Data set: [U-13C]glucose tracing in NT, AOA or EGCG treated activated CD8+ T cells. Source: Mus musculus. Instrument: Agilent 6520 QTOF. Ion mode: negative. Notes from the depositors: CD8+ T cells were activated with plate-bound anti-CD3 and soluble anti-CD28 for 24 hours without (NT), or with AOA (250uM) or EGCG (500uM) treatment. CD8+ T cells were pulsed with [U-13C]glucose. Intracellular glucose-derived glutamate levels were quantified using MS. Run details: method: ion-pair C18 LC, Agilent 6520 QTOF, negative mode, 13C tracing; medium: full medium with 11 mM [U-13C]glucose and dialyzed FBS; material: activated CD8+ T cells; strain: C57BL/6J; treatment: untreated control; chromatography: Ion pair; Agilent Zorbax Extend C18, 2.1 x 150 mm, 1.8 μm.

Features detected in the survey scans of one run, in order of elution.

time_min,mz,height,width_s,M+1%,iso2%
3.03,413.001,1.3e3,1,-,-
3.03,361.001,2.1e3,2,-,-
3.03,223.011,1.4e3,6,-,-
3.03,303.010,1.2e3,2,-,-
3.04,213.000,1.5e3,3,-,-
3.04,475.003,1.1e3,2,-,-
3.04,280.996,1.8e3,4,-,-
3.04,242.992,1.2e3,4,-,-
3.04,337.008,1.9e3,22,-,-
3.04,333.007,1.8e3,5,-,-
3.04,228.997,1.3e3,3,-,-
3.04,344.998,1.2e3,1,-,-
3.05,278.994,1.8e3,3,-,-
3.05,234.997,1.5e3,11,-,-
3.05,218.991,1.8e3,3,-,-
3.05,419.010,1.8e3,20,-,-
3.05,303.004,1.5e3,8,-,-
3.06,256.997,1.7e3,2,-,-
3.06,150.999,1.3e3,16,-,-
3.06,447.014,1.2e3,8,-,-
3.06,417.011,1.6e3,5,-,-
3.06,335.002,1.4e3,2,-,-
3.07,441.002,1.4e3,10,-,-
3.07,192.994,1.3e3,2,-,-
3.07,162.995,2.1e3,11,-,-
3.07,295.006,1.8e3,2,-,-
3.07,377.000,1.3e3,2,-,-
3.08,357.001,2.2e3,53,-,-
3.08,403.010,1.5e3,8,-,-
3.08,225.001,1.4e3,2,-,-
3.08,431.007,1.4e3,26,-,-
3.08,266.999,1.4e3,4,-,-
3.08,451.015,1.4e3,1,-,-
3.08,186.000,1.2e3,20,-,-
3.08,114.993,2.4e3,49,-,-
3.08,335.006,1.5e3,5,-,-
3.08,365.009,1.4e3,7,-,-
3.08,453.014,1.3e3,1,-,-
3.08,279.061,3.9e3,21,-,-
3.08,360.999,2.7e3,25,-,-
3.08,347.005,1.2e3,2,-,-
3.09,287.004,1.8e3,4,-,-
3.09,285.001,1.6e3,7,-,-
3.09,483.012,1.1e3,19,-,-
3.09,385.005,1.6e3,12,-,-
3.09,255.012,1.2e3,2,-,-
3.10,437.010,2.1e3,10,-,-
3.10,443.010,1.6e3,2,-,-
3.10,409.002,1.4e3,4,-,-
3.10,206.999,1.3e3,3,-,-
3.10,268.996,2.3e3,4,-,-
3.10,289.007,1.8e3,8,-,-
3.10,383.010,1.6e3,2,-,-
3.10,223.008,1.5e3,2,-,-
3.10,413.006,1.5e3,9,-,-
3.10,249.976,1.3e3,9,-,-
3.11,367.006,1.6e3,16,-,-
3.11,220.997,1.4e3,6,-,-
3.11,475.010,1.3e3,12,-,-
3.11,333.005,1.8e3,2,-,-
3.11,180.989,1.8e3,10,-,-
3.11,447.015,1.5e3,3,-,-
3.11,477.011,1.2e3,7,-,-
3.11,278.988,1.6e3,5,-,-
3.11,381.005,1.5e3,9,-,-
3.11,415.010,1.5e3,17,-,-
3.11,425.006,1.4e3,24,-,-
3.12,359.000,2.2e3,12,-,-
3.12,327.001,1.8e3,1,-,-
3.12,451.010,1.8e3,3,-,-
3.12,213.002,1.5e3,6,-,-
3.12,292.998,1.4e3,9,-,-
3.12,168.994,1.2e3,11,-,-
3.13,371.005,1.7e3,19,-,-
3.13,192.999,1.2e3,4,-,-
3.13,295.001,2.0e3,4,-,-
3.13,319.001,2.0e3,11,-,-
3.13,283.004,1.5e3,8,-,-
3.13,429.008,1.3e3,16,-,-
3.13,207.002,1.5e3,14,-,-
3.14,295.006,1.7e3,4,-,-
3.14,397.005,1.3e3,13,-,-
3.14,268.995,2.2e3,2,-,-
3.14,419.014,1.8e3,5,-,-
3.14,453.009,1.5e3,4,-,-
3.14,481.010,1.3e3,2,-,-
3.15,393.000,2.0e3,6,-,-
3.15,228.998,1.6e3,5,-,-
3.15,445.009,1.3e3,11,-,-
3.15,335.004,1.7e3,8,-,-
3.15,415.013,1.5e3,4,-,-
3.16,326.998,2.0e3,10,-,-
3.16,489.010,1.4e3,21,-,-
3.16,453.012,1.3e3,1,-,-
3.16,307.001,2.3e3,11,-,-
3.16,191.007,1.5e3,11,-,-
3.16,501.013,1.2e3,10,-,-
3.17,427.014,1.3e3,1,-,-
3.17,481.005,1.2e3,4,-,-
3.17,355.010,2.5e3,28,-,-
3.17,357.003,2.2e3,7,-,-
3.17,251.002,1.7e3,17,-,-
3.17,263.000,1.4e3,1,-,-
3.18,351.003,2.3e3,30,-,-
3.18,218.993,2.1e3,10,-,-
3.18,337.012,1.9e3,3,-,-
3.18,267.111,1.9e3,15,-,-
3.18,431.012,1.4e3,5,-,-
3.18,252.999,1.3e3,8,-,-
3.18,343.002,2.5e3,9,-,-
3.18,280.996,1.9e3,2,-,-
3.18,417.008,1.8e3,16,-,-
3.18,433.011,1.6e3,9,-,-
3.18,475.004,1.2e3,1,-,-
3.19,321.005,2.0e3,16,-,-
3.19,328.998,1.9e3,13,-,-
3.19,294.129,1.6e3,6,-,-
3.19,429.005,1.3e3,5,-,-
3.19,393.006,1.9e3,5,-,-
3.19,463.011,1.3e3,24,-,-
3.19,345.127,3.3e3,10,19,-
3.19,483.015,1.2e3,1,-,-
3.20,277.140,1.7e3,6,-,-
3.20,192.996,1.4e3,3,-,-
3.20,363.006,1.5e3,21,-,-
3.20,409.005,1.5e3,8,-,-
3.20,413.013,1.4e3,3,-,-
3.20,168.992,1.2e3,2,-,-
3.20,207.004,1.2e3,2,-,-
3.20,499.012,1.2e3,20,-,-
3.21,360.177,4.8e3,12,21,-
3.21,330.078,2.7e3,11,-,-
3.21,256.998,1.9e3,10,-,-
3.21,278.994,1.8e3,10,-,-
3.21,367.006,1.5e3,5,-,-
3.21,443.007,1.3e3,6,-,-
3.21,194.102,3.0e3,7,-,-
3.21,491.007,1.2e3,20,-,-
3.22,339.003,2.4e3,28,-,-
3.22,401.009,2.0e3,12,-,-
3.22,252.995,1.4e3,1,-,-
3.22,221.001,1.5e3,6,-,-
3.22,311.006,1.3e3,2,-,-
3.22,175.003,1.3e3,2,-,-
3.23,445.004,1.5e3,5,-,-
3.23,228.998,1.5e3,1,-,-
3.23,230.996,1.7e3,5,-,-
3.23,159.007,1.7e3,9,-,-
3.24,242.996,1.4e3,16,-,-
3.24,170.991,1.2e3,2,-,-
3.24,319.005,2.2e3,6,-,-
3.24,301.007,2.0e3,2,-,-
3.24,399.010,1.8e3,21,-,-
3.24,395.003,1.7e3,13,-,-
3.24,451.017,1.7e3,2,25,-
3.24,349.005,1.5e3,2,-,-
3.24,335.007,1.9e3,3,-,-
3.24,435.009,1.9e3,41,-,-
3.24,192.994,1.9e3,1,-,-
3.24,479.012,1.2e3,3,-,-
3.25,371.004,1.6e3,1,-,-
3.25,188.994,1.3e3,1,-,-
3.25,347.001,1.4e3,22,-,-
3.26,325.000,2.3e3,22,-,-
3.26,329.005,1.6e3,3,-,-
3.26,425.005,1.5e3,2,-,-
3.26,409.008,1.3e3,2,-,-
3.26,225.000,2.1e3,27,-,-
3.26,425.011,1.4e3,2,-,-
3.26,242.999,1.4e3,4,-,-
3.26,371.007,2.0e3,10,-,-
3.26,285.001,2.0e3,2,-,-
3.26,379.000,1.9e3,19,-,-
3.26,213.005,1.9e3,3,-,-
3.26,192.997,1.8e3,1,-,-
3.26,535.012,1.2e3,6,-,-
3.27,268.999,2.6e3,11,-,-
3.27,337.009,2.2e3,12,-,-
3.27,469.012,2.0e3,16,-,-
3.27,381.002,1.8e3,4,-,-
3.27,207.001,1.8e3,3,-,-
3.27,439.009,1.6e3,23,-,-
3.27,375.005,2.2e3,16,-,-
3.27,345.002,2.1e3,15,-,-
3.27,262.997,2.0e3,8,-,-
3.27,385.006,1.7e3,8,-,-
3.27,353.009,1.6e3,16,-,-
3.27,477.020,1.4e3,3,-,-
3.27,485.015,1.3e3,6,-,-
3.28,399.007,1.9e3,2,23,-
3.28,445.011,1.4e3,5,-,-
3.28,333.007,2.6e3,6,-,-
3.28,192.994,2.0e3,4,-,-
3.28,315.009,1.9e3,9,-,-
3.28,353.004,1.7e3,2,-,-
3.28,234.999,1.7e3,4,-,-
3.28,497.015,1.4e3,5,-,-
3.28,217.008,1.3e3,2,-,-
3.28,387.011,2.2e3,25,-,-
3.28,233.013,1.3e3,3,-,-
3.28,521.015,1.3e3,3,-,-
3.29,437.013,2.2e3,10,-,-
3.29,287.004,2.0e3,11,-,-
3.29,473.007,1.9e3,22,-,-
3.29,421.009,1.9e3,29,-,-
3.29,329.001,1.8e3,2,-,-
3.30,337.007,2.2e3,2,-,-
3.30,207.004,1.8e3,18,-,-
3.30,403.009,1.7e3,17,-,-
3.30,353.009,1.7e3,4,-,-
3.30,175.001,1.4e3,4,-,-
3.30,321.008,2.3e3,19,-,-
3.30,191.009,1.8e3,8,-,-
3.30,477.013,1.6e3,6,-,-
3.30,301.003,2.7e3,22,-,-
3.30,268.997,2.6e3,3,-,-
3.30,285.000,2.1e3,2,-,-
3.30,393.002,2.0e3,8,-,-
3.30,397.009,2.0e3,5,-,-
3.30,481.011,1.7e3,2,-,-
3.30,505.017,1.2e3,1,-,-
3.31,319.005,2.5e3,4,-,-
3.31,127.003,1.7e3,31,-,-
3.31,311.001,1.5e3,5,-,-
3.31,249.980,1.3e3,6,-,-
3.31,307.003,2.9e3,43,-,-
3.31,317.006,2.3e3,10,-,-
3.31,303.006,1.9e3,15,-,-
3.31,531.005,1.5e3,13,-,-
3.31,219.105,1.2e3,7,-,-
3.32,501.018,1.7e3,10,-,-
3.32,197.807,1.7e3,11,-,-
3.32,142.995,1.5e3,10,-,-
3.32,461.012,1.3e3,22,-,-
3.32,218.996,2.5e3,9,-,-
3.32,389.005,1.9e3,26,-,-
3.32,255.009,1.7e3,3,-,-
3.32,533.016,1.4e3,15,-,-
3.32,343.005,2.4e3,10,-,-
3.32,305.006,2.2e3,3,-,-
3.32,421.013,1.9e3,9,-,-
3.33,325.002,2.4e3,20,-,-
3.33,299.007,1.8e3,10,-,-
3.33,278.999,1.7e3,1,-,-
3.33,253.001,1.7e3,5,-,-
3.33,341.004,3.6e3,59,-,-
3.33,323.008,3.1e3,28,-,-
3.33,285.004,2.1e3,10,-,-
3.33,433.013,2.1e3,11,-,-
3.33,365.011,1.6e3,11,-,-
3.33,485.006,1.6e3,2,-,-
3.33,170.996,1.4e3,4,-,-
3.33,210.998,1.2e3,2,-,-
3.34,180.991,2.9e3,23,-,-
3.34,357.005,2.5e3,23,-,-
3.34,399.010,2.2e3,8,-,-
3.34,236.996,2.1e3,7,-,-
3.34,228.997,1.9e3,7,-,-
3.34,239.000,1.7e3,15,-,-
3.34,495.015,1.6e3,17,-,-
3.34,134.052,1.1e3,10,-,-
3.34,100.934,2.6e3,22,-,-
3.34,263.001,2.3e3,6,-,-
3.34,451.011,2.0e3,6,-,-
3.34,441.007,1.8e3,18,-,-
3.34,471.010,1.6e3,32,-,-
3.34,537.013,1.2e3,19,-,-
3.34,233.018,1.2e3,2,-,-
3.34,301.004,2.8e3,2,-,-
3.34,333.009,2.3e3,8,-,-
3.34,417.007,2.0e3,7,-,-
3.34,483.015,1.7e3,8,-,-
3.34,551.024,1.1e3,2,-,-
3.35,457.010,1.7e3,53,-,-
3.35,427.016,1.5e3,4,-,-
3.35,195.810,1.5e3,16,-,-
3.35,337.010,2.5e3,6,-,-
3.35,391.005,2.5e3,16,-,-
3.35,313.005,1.9e3,6,-,-
3.35,231.000,1.9e3,3,-,-
3.35,515.016,1.4e3,16,-,-
3.35,144.923,1.3e3,26,-,-
3.36,291.007,4.1e3,43,-,-
3.36,323.009,3.2e3,21,-,-
3.36,435.006,1.9e3,1,21,-
3.36,445.017,1.9e3,8,-,-
3.36,439.014,1.8e3,25,-,-
3.36,447.015,1.7e3,12,-,-
3.36,303.004,1.7e3,1,-,-
3.36,175.005,1.6e3,5,-,-
3.36,233.014,1.3e3,1,-,-
3.36,259.003,4.6e3,42,-,-
3.36,209.004,4.1e3,38,14,-
3.36,373.007,3.0e3,55,-,-
3.36,329.005,1.8e3,10,-,-
3.36,159.043,1.6e3,7,-,-
3.37,327.000,2.6e3,14,-,-
3.37,383.011,2.2e3,24,-,-
3.37,247.003,2.0e3,2,-,-
3.37,159.006,1.9e3,8,-,-
3.37,191.009,1.8e3,1,-,-
3.37,473.010,1.8e3,6,-,-
3.37,479.018,1.5e3,14,-,-
3.37,507.012,1.4e3,24,-,-
3.37,142.993,1.4e3,12,-,-
3.37,162.997,3.2e3,11,-,-
3.37,369.009,2.7e3,34,-,-
3.37,295.007,2.3e3,10,-,-
3.37,230.997,2.2e3,2,-,-
3.37,489.016,1.3e3,5,-,-
3.37,551.017,1.3e3,10,-,-
3.37,162.065,1.2e3,11,-,-
3.37,309.000,3.8e3,44,-,-
3.37,218.998,2.5e3,6,-,-
3.37,225.000,2.2e3,13,-,-
3.37,274.997,2.2e3,26,-,-
3.37,485.010,1.6e3,31,-,-
3.37,497.021,1.5e3,5,-,-
3.38,451.016,2.0e3,30,-,-
3.38,205.012,1.6e3,1,-,-
3.38,247.054,1.3e3,2,-,-
3.38,423.008,2.7e3,12,-,-
3.38,361.001,2.2e3,4,-,-
3.38,283.007,2.2e3,17,-,-
3.38,253.004,2.0e3,3,-,-
3.38,499.014,1.5e3,2,-,-
3.38,553.015,1.2e3,5,-,-
3.38,197.002,1.2e3,7,-,-
3.39,377.007,2.0e3,45,-,-
3.39,483.014,1.7e3,5,-,-
3.39,187.043,1.3e3,5,-,-
3.39,273.013,2.8e3,36,-,-
3.39,223.011,2.3e3,22,-,-
3.39,419.011,2.2e3,20,-,-
3.39,349.007,2.1e3,10,-,-
3.39,255.012,1.8e3,1,-,-
3.39,427.012,1.7e3,7,-,-
3.39,339.005,2.7e3,10,-,-
3.39,403.005,1.7e3,2,-,-
3.39,205.016,1.5e3,7,-,-
3.39,535.017,1.3e3,10,-,-
3.40,247.001,2.3e3,2,-,-
3.40,455.010,2.2e3,42,-,-
3.40,251.005,2.1e3,7,-,-
3.40,313.010,2.1e3,4,-,-
3.40,271.008,1.8e3,15,-,-
3.40,537.015,1.5e3,4,-,-
3.40,281.005,2.3e3,4,-,-
3.40,230.999,1.9e3,2,-,-
3.40,465.014,1.8e3,28,-,-
3.40,515.023,1.4e3,3,-,-
3.41,276.997,4.1e3,40,-,-
3.41,437.013,2.2e3,20,-,-
3.41,315.008,1.8e3,2,-,-
3.41,188.993,1.8e3,2,-,-
3.41,361.006,2.3e3,21,-,-
3.41,413.012,2.2e3,12,-,-
3.41,425.010,1.9e3,11,-,-
3.41,139.001,1.6e3,5,-,-
3.41,242.997,1.5e3,3,-,-
3.41,217.018,1.5e3,1,-,-
3.41,201.006,1.3e3,2,-,-
3.41,333.011,2.7e3,9,-,-
3.41,264.999,2.6e3,19,-,-
3.41,191.010,2.3e3,12,-,-
3.41,343.008,2.2e3,10,-,-
3.41,303.008,2.2e3,8,-,-
3.41,307.112,1.6e3,4,-,-
3.41,427.017,1.5e3,2,-,-
3.41,515.013,1.5e3,5,-,-
3.42,296.991,3.9e3,30,-,-
3.42,289.007,2.5e3,22,-,-
3.42,168.993,2.4e3,16,-,-
3.42,345.007,2.0e3,8,-,-
3.42,249.975,1.3e3,3,-,-
3.42,549.011,1.3e3,4,-,-
3.42,241.007,3.9e3,44,-,-
3.42,257.001,2.2e3,16,-,-
3.42,229.001,2.1e3,11,-,-
3.42,263.003,2.0e3,1,-,-
3.42,261.017,1.4e3,4,-,-
3.42,521.012,1.4e3,3,-,-
3.42,567.019,1.2e3,23,-,-
3.42,565.022,1.2e3,10,-,-
3.43,159.043,2.1e3,2,-,-
3.43,212.997,2.0e3,3,-,-
3.43,220.998,1.8e3,11,-,-
3.43,278.997,1.8e3,12,-,-
3.43,445.012,1.8e3,6,-,-
3.43,523.015,1.4e3,18,-,-
3.43,201.001,1.2e3,2,-,-
3.43,569.019,1.2e3,5,-,-
3.43,279.060,3.4e3,12,17,-
3.43,351.007,2.7e3,22,-,-
3.43,246.999,2.1e3,1,-,-
3.43,443.012,1.8e3,21,-,-
3.43,580.994,1.3e3,6,-,-
3.43,533.021,1.2e3,3,-,-
3.43,305.010,2.7e3,28,-,-
3.43,221.002,1.8e3,5,-,-
